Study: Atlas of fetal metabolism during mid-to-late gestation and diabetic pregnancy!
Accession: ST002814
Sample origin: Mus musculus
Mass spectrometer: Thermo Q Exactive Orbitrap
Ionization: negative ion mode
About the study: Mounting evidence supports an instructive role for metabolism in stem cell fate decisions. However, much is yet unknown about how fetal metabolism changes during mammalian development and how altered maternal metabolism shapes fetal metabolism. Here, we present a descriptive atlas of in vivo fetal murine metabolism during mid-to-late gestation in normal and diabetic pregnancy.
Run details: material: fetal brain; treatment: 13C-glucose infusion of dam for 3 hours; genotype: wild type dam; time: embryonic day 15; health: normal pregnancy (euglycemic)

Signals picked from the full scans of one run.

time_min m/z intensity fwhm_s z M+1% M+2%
19.05 872.486 2.2e4 47 - - -
19.05 236.822 2.2e4 20 - - -
19.05 154.894 2.1e4 20 - - -
19.05 500.769 2.1e4 41 - - -
19.05 619.675 2.1e4 44 - - -
19.05 527.707 1.8e4 37 - - -
19.05 820.620 1.8e4 34 - - -
19.10 116.954 1.5e5 21 - - -
19.10 116.945 1.3e5 30 - - -
19.10 116.992 1.3e5 24 - - -
19.10 116.925 1.0e5 30 - - -
19.10 512.682 1.0e5 61 - - -
19.10 574.682 7.7e4 51 - - -
19.10 674.638 6.5e4 51 - - -
19.10 182.955 6.4e4 216 - - -
19.10 514.680 5.9e4 58 - - -
19.10 560.707 4.4e4 44 - - -
19.10 72.962 4.1e4 34 - - -
19.10 72.976 3.9e4 34 - - -
19.10 161.003 3.9e4 27 - - -
19.10 72.972 3.6e4 30 - - -
19.10 72.985 3.5e4 27 - - -
19.10 712.594 3.4e4 51 - - -
19.10 736.574 3.4e4 51 - - -
19.10 734.576 3.3e4 51 - - -
19.10 578.685 3.2e4 48 - - -
19.10 667.650 3.1e4 31 - - -
19.10 758.620 3.1e4 47 - - -
19.10 585.673 3.1e4 31 - - -
19.10 508.730 2.8e4 51 - - -
19.10 622.707 2.6e4 44 - - -
19.10 856.512 2.3e4 41 - - -
19.10 798.574 2.3e4 31 - - -
19.10 714.592 2.2e4 41 - - -
19.10 756.557 2.1e4 47 - - -
19.10 858.576 2.0e4 31 - - -
19.10 524.704 1.9e4 44 - - -
19.10 758.555 1.3e4 21 - - -
19.16 620.709 4.8e4 61 - - -
19.16 638.681 4.2e4 54 - - -
19.16 636.651 3.0e4 34 - - -
19.16 614.636 3.0e4 51 - - -
19.16 796.577 2.9e4 51 - - -
19.16 586.672 2.9e4 34 - - -
19.16 617.672 2.1e4 41 - - -
19.16 772.531 1.8e4 44 - - -
19.16 609.685 1.7e4 41 - - -
19.16 547.717 1.3e4 54 - - -
19.22 72.970 2.7e4 27 - - -
19.22 567.694 2.5e4 51 - - -
19.22 650.593 2.1e4 44 - - -
19.27 116.976 4.0e4 27 - - -
19.27 536.701 1.9e4 48 - - -
19.27 87.018 1.4e4 327 - - -
19.33 72.975 2.5e4 27 - - -
19.33 575.682 1.7e4 47 - - -
19.33 752.547 1.2e4 24 - - -
19.50 496.751 1.5e4 31 - - -
19.50 184.989 1.5e4 69 - - -
19.61 160.942 2.3e4 17 - - -
19.61 396.794 2.1e4 44 - - -
19.61 403.921 1.3e4 34 - - -
19.67 182.955 5.9e4 75 - - -
19.67 184.952 1.9e4 41 - - -
19.67 514.707 1.6e4 34 - - -
19.67 370.803 1.4e4 34 - - -
19.67 269.053 1.2e4 31 - - -
19.67 135.065 1.2e4 306 - - -
19.67 470.758 1.2e4 27 - - -
19.67 306.075 8.1e3 125 - - -
19.73 340.828 2.3e4 34 - - -
19.73 272.836 1.7e4 71 - - -
19.73 518.732 1.2e4 31 - - -
19.73 234.902 9.6e3 17 - - -
19.73 149.080 8.1e3 180 - - -
19.79 314.849 3.9e4 75 - - -
19.79 294.850 2.9e4 38 - - -
19.79 336.807 2.1e4 34 - - -
19.79 392.772 1.6e4 31 - - -
19.79 103.997 1.4e4 169 - - -
19.79 117.953 1.3e4 38 - - -
19.84 380.821 2.3e4 31 - - -
19.84 498.736 1.8e4 71 - - -
19.84 256.894 1.5e4 34 - - -
19.84 436.786 1.3e4 34 - - -
19.84 166.060 1.1e4 28 - - -
19.84 354.817 1.0e4 31 - - -
19.84 362.820 8.5e3 17 - - -
19.90 376.797 2.5e4 41 - - -
19.90 365.965 1.8e4 55 - - -
19.90 482.760 1.6e4 21 - - -
19.90 324.854 1.4e4 28 - - -
19.90 303.965 1.2e4 24 - - -
19.90 458.798 1.0e4 38 - - -
19.90 502.758 1.0e4 17 - - -
19.90 296.848 8.5e3 17 - - -
19.96 304.868 5.1e4 31 - - -
19.96 254.861 4.4e4 48 - - -
19.96 298.875 3.7e4 31 - - -
19.96 360.823 3.1e4 31 - - -
